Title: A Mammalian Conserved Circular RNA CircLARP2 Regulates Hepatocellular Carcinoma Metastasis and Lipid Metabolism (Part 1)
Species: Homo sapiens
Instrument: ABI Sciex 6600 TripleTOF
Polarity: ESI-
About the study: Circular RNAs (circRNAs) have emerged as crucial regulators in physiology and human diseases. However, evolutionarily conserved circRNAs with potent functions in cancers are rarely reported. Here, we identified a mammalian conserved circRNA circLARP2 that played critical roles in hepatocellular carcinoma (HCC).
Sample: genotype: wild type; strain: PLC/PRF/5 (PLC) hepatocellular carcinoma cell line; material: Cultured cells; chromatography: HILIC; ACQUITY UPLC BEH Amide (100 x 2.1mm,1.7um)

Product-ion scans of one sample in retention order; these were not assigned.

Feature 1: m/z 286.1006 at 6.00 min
74.026  100
78.954  33
83.012  33
84.043  67
88.045  67
118.049  100
118.060  67
124.005  67
127.052  67
140.029  100
145.063  100
166.016  33
174.037  33
178.011  33

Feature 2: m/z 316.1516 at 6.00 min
59.016  50
74.023  50
74.031  25
78.958  50
118.055  50
128.030  25
128.071  25
130.081  25
132.045  25
143.125  50
145.065  25
153.106  25
171.006  25
171.070  25
187.108  100
193.057  25
197.130  25
223.109  75
242.079  50
255.085  25

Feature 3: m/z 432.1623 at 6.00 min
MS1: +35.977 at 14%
59.010  67
59.016  100
89.020  33
100.040  67
101.025  67
118.050  67
119.039  67
128.043  33
141.067  33
144.080  67
153.100  33
160.063  33
167.082  100
187.106  33
211.082  33
223.109  33
254.145  33
335.084  33
432.169  67

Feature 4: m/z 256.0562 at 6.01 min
61.986  100
61.993  50
72.992  50
74.022  50
118.050  100

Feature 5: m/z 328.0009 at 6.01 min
74.024  100
88.037  50
89.041  50
113.077  100
114.074  50
125.044  50
143.045  50
160.072  50
284.176  50

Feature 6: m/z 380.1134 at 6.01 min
58.028  67
59.012  33
71.012  33
74.024  67
123.057  100
136.052  33
164.032  33
177.039  33
182.084  33
198.052  33
214.083  33
214.153  33
226.072  33
226.085  33
281.105  33

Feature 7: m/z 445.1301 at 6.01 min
45.993  2
61.990  100
118.054  4
164.030  2
200.062  2
275.022  2
281.117  4
281.126  2
383.207  2

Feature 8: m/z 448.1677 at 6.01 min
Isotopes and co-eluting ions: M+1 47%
61.990  33
118.054  33
130.083  33
140.031  33
143.041  33
173.057  33
198.054  67
260.010  33
281.110  67
304.049  33
328.165  33
343.071  33
344.103  33
344.118  100
356.118  33
374.135  100
404.126  67
418.152  33

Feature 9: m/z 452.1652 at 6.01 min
131.040  50
153.078  100
154.065  50
215.052  50
228.927  50
240.102  50
245.090  50
257.088  50
273.003  50
294.115  50
302.109  50
332.117  100
332.133  100
362.128  100
422.141  50
422.158  50
448.143  50

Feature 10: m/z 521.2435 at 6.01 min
89.021  8
118.054  8
119.030  8
181.097  8
220.085  8
256.134  100
259.086  8
300.156  42
350.995  8
381.095  8
420.177  8
452.231  8
477.203  42
491.219  8

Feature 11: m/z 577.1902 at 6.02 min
59.018  25
119.033  25
164.039  75
179.057  100
194.050  100
220.072  25
246.986  25
262.087  25

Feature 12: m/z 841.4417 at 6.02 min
176.011  4
194.045  4
716.091  4
753.383  8
798.401  4
841.440  100
